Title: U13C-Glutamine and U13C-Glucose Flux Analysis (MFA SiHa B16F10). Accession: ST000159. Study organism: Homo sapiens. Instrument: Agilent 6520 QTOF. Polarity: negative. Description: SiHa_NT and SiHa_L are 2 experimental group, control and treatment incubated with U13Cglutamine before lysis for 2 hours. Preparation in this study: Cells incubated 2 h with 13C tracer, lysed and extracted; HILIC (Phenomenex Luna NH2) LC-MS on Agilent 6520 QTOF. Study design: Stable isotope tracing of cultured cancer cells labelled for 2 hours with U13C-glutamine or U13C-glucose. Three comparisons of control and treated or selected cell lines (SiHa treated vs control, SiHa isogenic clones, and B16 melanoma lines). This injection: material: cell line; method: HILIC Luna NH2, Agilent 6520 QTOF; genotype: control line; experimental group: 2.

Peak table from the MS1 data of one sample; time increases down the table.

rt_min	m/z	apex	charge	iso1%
16.00	234.924	1.4e3	-	-
16.00	192.017	1.1e3	-	-
16.02	78.960	2.0e3	-	-
16.02	550.087	1.4e3	-	-
16.03	545.070	2.4e3	1	25
16.03	232.056	1.1e3	-	-
16.03	120.981	9.9e2	-	-
16.03	390.252	9.8e2	-	-
16.05	673.118	2.3e3	-	-
16.05	96.971	1.9e3	-	-
16.07	270.879	1.0e3	-	-
16.07	330.062	1.0e3	-	-
16.08	668.101	2.9e3	-	-
16.08	147.029	1.7e3	-	-
16.10	432.262	1.4e3	-	-
16.12	150.938	1.8e3	-	-
16.12	122.025	1.2e3	-	-
16.13	73.024	1.5e3	-	-
16.13	690.082	1.2e3	-	-
16.13	74.025	1.1e3	-	-
16.13	133.118	9.5e2	-	-
16.15	71.015	2.1e3	-	-
16.15	176.931	1.6e3	-	-
16.15	193.055	1.3e3	-	-
16.17	308.554	1.2e3	-	-
16.18	116.009	2.9e3	-	-
16.18	639.091	2.2e3	-	-
16.18	640.096	1.7e3	-	-
16.18	306.545	1.3e3	-	-
16.20	608.079	3.3e3	-	-
16.20	305.543	1.6e3	-	-
16.20	622.131	1.6e3	-	-
16.20	138.992	1.2e3	-	-
16.20	307.550	1.1e3	-	-
16.20	72.018	1.0e3	-	-
16.22	609.079	3.2e3	-	-
16.22	305.045	2.5e3	-	-
16.22	635.080	1.9e3	-	-
16.22	302.535	1.3e3	2	46
16.22	657.069	1.1e3	1	62
16.22	649.044	9.9e2	-	-
16.22	652.055	9.6e2	-	-
16.22	112.041	9.4e2	-	-
16.23	610.086	3.5e3	-	-
16.23	633.071	2.6e3	-	-
16.23	233.045	1.6e3	-	-
16.23	655.060	1.2e3	-	-
16.23	405.157	1.2e3	-	-
16.23	257.924	1.1e3	-	-
16.23	656.064	9.6e2	-	-
16.25	641.099	2.1e3	1	49
16.25	628.059	1.7e3	-	-
16.25	316.973	1.5e3	-	-
16.25	309.557	1.1e3	-	-
16.27	634.076	2.5e3	-	-
16.27	636.077	2.0e3	1	43
16.27	241.000	1.4e3	-	-
16.27	288.541	9.7e2	-	-
16.27	272.093	9.4e2	-	-
16.28	607.076	2.8e3	-	-
16.28	237.994	2.5e3	-	-
16.28	306.549	1.4e3	-	-
16.28	650.046	1.2e3	-	-
16.28	638.085	1.0e3	-	-
16.30	239.999	3.2e3	-	-
16.30	593.049	2.3e3	1	50
16.30	600.073	2.2e3	-	-
16.30	568.063	1.8e3	-	-
16.30	597.060	1.5e3	-	-
16.30	138.987	1.2e3	-	-
16.32	265.150	2.6e3	-	-
16.32	317.975	1.9e3	-	-
16.32	597.066	1.3e3	-	-
16.32	130.052	1.3e3	-	-
16.33	429.091	3.2e3	-	-
16.33	599.069	2.0e3	-	-
16.33	287.539	2.0e3	-	-
16.33	447.060	1.9e3	-	-
16.33	255.233	1.8e3	-	-
16.33	271.098	1.5e3	-	-
16.33	784.149	1.3e3	1	45
16.33	193.052	1.3e3	-	-
16.33	596.059	1.0e3	-	-
16.35	430.094	2.1e3	-	-
16.35	235.992	1.5e3	-	-
16.35	146.041	1.5e3	-	-
16.35	285.038	1.5e3	-	-
16.35	114.925	1.1e3	-	-
16.35	592.046	1.0e3	-	-
16.35	463.035	9.7e2	-	-
16.37	238.996	3.4e3	-	-
16.37	314.965	3.1e3	-	-
16.37	353.053	1.1e3	-	-
16.37	533.077	1.1e3	-	-
16.38	333.091	2.3e3	-	-
16.38	171.067	1.9e3	-	-
16.38	569.067	1.8e3	-	-
16.38	315.970	1.4e3	-	-
16.40	171.007	1.7e3	-	-
16.40	449.069	1.5e3	1	48
16.40	565.049	1.5e3	1	38
16.40	146.039	1.4e3	-	-
16.40	270.933	1.3e3	-	-
16.40	304.056	1.0e3	-	-
16.40	389.985	1.0e3	-	-
16.40	288.048	9.7e2	-	-
16.42	255.112	2.0e3	-	-
16.42	234.032	1.7e3	-	-
16.42	440.875	1.2e3	-	-
16.42	389.991	1.1e3	-	-
16.43	234.923	1.8e3	-	-
16.43	338.896	1.6e3	-	-
16.43	314.887	1.2e3	-	-
16.45	254.910	2.5e3	-	-
16.45	253.915	2.1e3	-	-
16.45	275.104	1.6e3	-	-
16.45	523.046	1.0e3	-	-
16.47	134.918	2.2e3	-	-
16.47	270.927	1.7e3	-	-
16.47	253.016	1.5e3	-	-
16.48	216.913	1.5e3	-	-
16.48	236.912	1.4e3	-	-
16.48	254.962	1.4e3	-	-
16.50	330.889	3.5e3	1	22
16.50	426.883	1.8e3	-	-
16.50	404.044	1.6e3	-	-
16.50	291.018	1.4e3	-	-
16.52	312.897	9.8e2	-	-
16.52	390.835	9.5e2	-	-
16.53	334.863	3.1e3	-	-
16.53	176.929	1.7e3	-	-
16.55	290.871	2.5e3	-	-
16.55	408.870	9.7e2	-	-
16.55	518.850	9.6e2	-	-
16.57	287.953	2.2e3	-	-
16.57	444.905	1.8e3	-	-
16.57	350.843	1.8e3	-	-
16.57	227.201	1.3e3	-	-
16.57	257.926	1.2e3	-	-
16.57	365.930	1.1e3	-	-
16.57	272.094	9.7e2	-	-
16.58	198.954	2.6e3	-	-
16.58	266.940	1.9e3	-	-
16.58	285.046	1.2e3	-	-
16.58	188.956	1.1e3	-	-
16.58	157.924	1.0e3	-	-
16.60	296.058	2.2e3	-	-
16.60	188.960	1.7e3	-	-
16.60	259.021	1.6e3	-	-
16.60	314.892	1.2e3	-	-
16.62	275.102	1.6e3	-	-
16.62	264.023	1.2e3	-	-
16.62	330.054	1.1e3	-	-
16.62	192.957	9.6e2	-	-
16.62	122.024	9.5e2	-	-
16.63	338.066	2.9e3	-	-
16.63	397.867	1.3e3	-	-
16.63	418.905	9.6e2	-	-
16.65	340.934	1.8e3	-	-
16.65	88.989	1.8e3	-	-
16.65	285.099	1.4e3	-	-
16.65	340.071	1.1e3	-	-
16.67	147.021	1.4e3	-	-
16.67	414.870	1.1e3	-	-
16.67	327.057	9.8e2	-	-
16.68	354.046	1.3e3	-	-
16.68	272.091	1.2e3	-	-
16.68	304.169	9.6e2	-	-
16.70	145.015	1.5e3	-	-
16.70	193.054	1.3e3	-	-
16.70	204.912	1.1e3	-	-
16.72	195.035	1.2e3	-	-
16.72	212.912	1.1e3	-	-
16.72	323.027	1.1e3	-	-
16.72	325.033	1.0e3	-	-
16.73	236.026	1.4e3	-	-
16.75	165.019	3.2e3	1	20
16.75	150.936	1.8e3	-	-
16.75	330.058	9.7e2	-	-
16.77	328.050	2.6e3	-	-
16.78	346.055	2.2e3	-	-
16.78	174.055	2.0e3	-	-
16.78	98.952	1.9e3	-	-
16.80	236.022	2.2e3	-	-
16.82	120.036	1.1e3	-	-
16.83	351.074	2.2e3	-	-
16.83	325.026	1.2e3	-	-
16.83	196.994	1.0e3	-	-
16.85	155.060	1.2e3	-	-
16.85	390.251	1.2e3	-	-
16.85	257.925	1.2e3	-	-
16.85	405.155	1.2e3	-	-
16.85	147.024	1.0e3	-	-
16.85	143.108	1.0e3	-	-
16.87	234.921	3.4e3	-	-
16.87	112.937	2.4e3	-	-
16.87	449.288	1.7e3	-	-
16.87	162.893	1.1e3	-	-
16.87	404.231	1.0e3	-	-
16.87	146.028	1.0e3	-	-
16.88	240.870	2.6e3	-	-
16.88	587.309	1.4e3	-	-
16.88	242.872	1.3e3	-	-
16.88	318.864	1.2e3	-	-
16.90	234.872	2.0e3	-	-
16.90	238.872	1.9e3	-	-
16.90	208.070	1.3e3	-	-
16.90	304.061	1.1e3	-	-
16.90	316.852	1.1e3	-	-
16.90	220.886	1.0e3	-	-
16.92	293.891	2.2e3	-	-
16.92	237.872	1.9e3	-	-
16.92	247.049	1.5e3	-	-
16.92	236.872	1.3e3	-	-
16.92	239.871	1.2e3	-	-
16.93	138.940	2.6e3	-	-
16.93	351.072	1.6e3	-	-
16.93	581.367	1.0e3	-	-
16.95	601.321	1.3e3	-	-
16.95	196.996	1.0e3	-	-
16.97	432.263	1.6e3	-	-
16.97	253.020	1.5e3	-	-
16.97	473.288	1.3e3	1	51
16.98	285.098	1.4e3	-	-
16.98	325.023	1.1e3	-	-
17.00	449.184	3.5e3	2	48
17.02	176.925	2.1e3	-	-
17.02	900.376	1.6e3	-	-
17.02	254.904	1.3e3	-	-
17.02	261.127	1.2e3	-	-
17.02	306.569	1.1e3	-	-
17.03	305.069	1.6e3	2	47
17.03	633.127	1.3e3	-	-
17.03	306.574	1.2e3	-	-
17.03	208.072	1.1e3	-	-
17.03	366.891	1.1e3	-	-
17.03	198.955	9.4e2	-	-
17.05	214.914	2.3e3	-	-
17.05	364.889	1.6e3	-	-
17.05	233.047	1.5e3	-	-
17.05	275.104	1.3e3	-	-
17.05	120.035	1.2e3	-	-
17.05	152.932	1.2e3	-	-
17.07	370.868	2.6e3	-	-
17.07	254.958	1.1e3	-	-
17.08	612.146	3.5e3	-	-
17.08	616.158	3.4e3	-	-
17.08	433.293	2.3e3	-	-
17.08	618.162	1.6e3	1	56
17.08	311.901	1.2e3	-	-
17.08	405.163	9.6e2	-	-
17.10	617.162	2.3e3	-	-
17.10	636.133	1.1e3	-	-
17.10	637.133	1.0e3	-	-
17.10	194.047	9.7e2	-	-
17.12	635.131	1.4e3	-	-
17.13	899.375	3.4e3	-	-
17.15	385.154	2.5e3	2	48
17.15	305.066	1.9e3	-	-
17.15	514.945	1.0e3	-	-
17.15	116.073	9.5e2	-	-
17.17	193.057	1.1e3	-	-
17.17	307.576	1.0e3	-	-
17.18	573.116	1.9e3	1	32
17.18	395.867	1.3e3	-	-
17.20	436.968	2.0e3	-	-
17.20	412.829	1.2e3	-	-
17.20	414.870	1.0e3	-	-
17.20	146.037	1.0e3	-	-
17.22	175.949	1.5e3	-	-
17.22	412.824	1.3e3	-	-
17.22	332.862	1.1e3	-	-
17.23	658.234	2.7e3	1	35
17.23	372.858	2.5e3	1	23
17.23	256.896	2.1e3	-	-
17.23	272.093	1.8e3	-	-
17.23	398.858	1.7e3	-	-
17.23	196.992	1.1e3	-	-
17.25	314.893	1.6e3	-	-
17.27	474.842	2.8e3	1	42
17.27	78.960	2.2e3	-	-
17.27	195.032	2.1e3	-	-
17.27	534.808	1.1e3	-	-
17.28	390.863	2.3e3	-	-
17.28	236.907	1.5e3	-	-
17.28	397.863	1.5e3	-	-
17.28	254.909	1.5e3	-	-
17.28	408.878	1.1e3	-	-
17.28	432.827	9.4e2	-	-
17.30	330.899	3.2e3	-	-
17.30	271.592	2.1e3	-	-
17.30	214.929	1.9e3	-	-
17.30	334.872	1.3e3	-	-
17.30	288.910	1.3e3	-	-
17.30	354.855	1.3e3	-	-
17.30	430.833	1.2e3	-	-
17.30	374.855	1.1e3	-	-
17.30	290.878	1.0e3	-	-
17.32	235.915	1.8e3	-	-
17.32	291.032	1.4e3	-	-
17.33	216.924	1.4e3	-	-
17.33	395.865	1.3e3	-	-
17.33	376.849	1.0e3	-	-
17.35	254.955	1.3e3	-	-
17.35	235.111	9.9e2	-	-
17.37	118.951	1.2e3	-	-
17.37	334.868	1.1e3	-	-
17.37	394.851	9.9e2	-	-
17.38	428.839	1.7e3	-	-
17.38	276.882	1.1e3	-	-
17.38	557.084	1.1e3	-	-
17.42	459.305	1.2e3	-	-
17.42	614.149	9.7e2	-	-
17.43	193.053	1.2e3	-	-
17.43	122.968	1.0e3	-	-
17.45	275.107	1.5e3	-	-
17.45	376.852	1.0e3	-	-
17.47	143.107	9.6e2	-	-
17.48	247.057	1.4e3	-	-
17.50	257.926	1.0e3	-	-
17.52	294.832	1.9e3	-	-
17.52	403.005	1.3e3	-	-
17.53	174.901	2.7e3	-	-
17.53	294.881	1.4e3	-	-
17.53	236.953	1.4e3	-	-
17.53	252.920	1.1e3	-	-
17.55	216.857	2.0e3	-	-
17.55	330.898	1.2e3	-	-
17.57	197.906	2.5e3	-	-
17.57	134.895	2.4e3	-	-
17.57	118.931	2.1e3	-	-
17.57	154.884	2.0e3	-	-
17.58	193.908	1.2e3	-	-
17.58	325.007	1.0e3	-	-
17.58	136.892	9.7e2	-	-
17.60	178.894	3.4e3	-	-
17.60	160.892	1.7e3	-	-
17.63	1030.011	3.4e3	-	-
17.63	1031.975	3.2e3	-	-
17.63	255.232	1.7e3	-	-
17.63	332.852	1.4e3	-	-
17.63	253.018	1.2e3	-	-
17.63	134.924	9.7e2	-	-
17.65	236.951	1.5e3	1	28
17.67	351.860	3.2e3	-	-
17.67	310.989	2.6e3	-	-
17.67	275.882	1.7e3	-	-
17.68	212.911	1.6e3	-	-
17.68	134.932	1.0e3	-	-
17.68	146.033	9.8e2	-	-
17.70	285.076	2.9e3	-	-
17.72	259.921	1.1e3	-	-
17.72	325.060	1.1e3	-	-
17.75	138.938	2.7e3	-	-
17.78	330.896	1.1e3	-	-
17.78	353.858	9.5e2	-	-
17.80	276.880	1.1e3	-	-
17.80	198.908	1.0e3	-	-
17.83	308.836	1.1e3	-	-
17.85	307.084	1.5e3	-	-
17.85	461.288	1.4e3	-	-
17.85	283.265	1.2e3	-	-
17.87	208.070	1.2e3	-	-
17.88	254.960	1.4e3	-	-
17.88	208.936	1.2e3	-	-
17.90	271.097	1.3e3	-	-
17.90	348.863	1.3e3	-	-
17.92	428.837	2.2e3	-	-
17.92	311.901	1.1e3	-	-
17.95	309.090	1.3e3	-	-
17.95	686.205	1.2e3	-	-
17.95	230.861	1.0e3	-	-
17.97	214.912	2.0e3	-	-
17.97	208.934	1.4e3	-	-
17.97	271.885	9.9e2	-	-
17.98	265.148	1.6e3	-	-
17.98	288.909	1.2e3	-	-
18.00	307.079	1.6e3	-	-
18.00	233.046	1.4e3	-	-
18.00	422.091	1.3e3	-	-
18.00	211.078	1.2e3	-	-
18.00	310.088	1.0e3	-	-
18.02	234.922	3.3e3	-	-
18.02	685.200	2.6e3	-	-
18.02	461.292	1.2e3	-	-
18.03	150.939	1.8e3	-	-
18.03	473.289	1.1e3	-	-
18.03	283.265	9.5e2	-	-
18.05	275.883	1.1e3	-	-
18.05	308.838	1.0e3	-	-
18.07	452.095	1.5e3	-	-
18.07	177.025	1.2e3	-	-
18.07	448.273	1.0e3	-	-
18.08	260.919	1.0e3	-	-
18.10	212.912	1.8e3	-	-
18.10	307.082	1.3e3	-	-
18.12	249.016	1.6e3	-	-
18.12	475.302	1.4e3	-	-
18.13	432.264	1.4e3	-	-
18.17	208.065	1.2e3	-	-
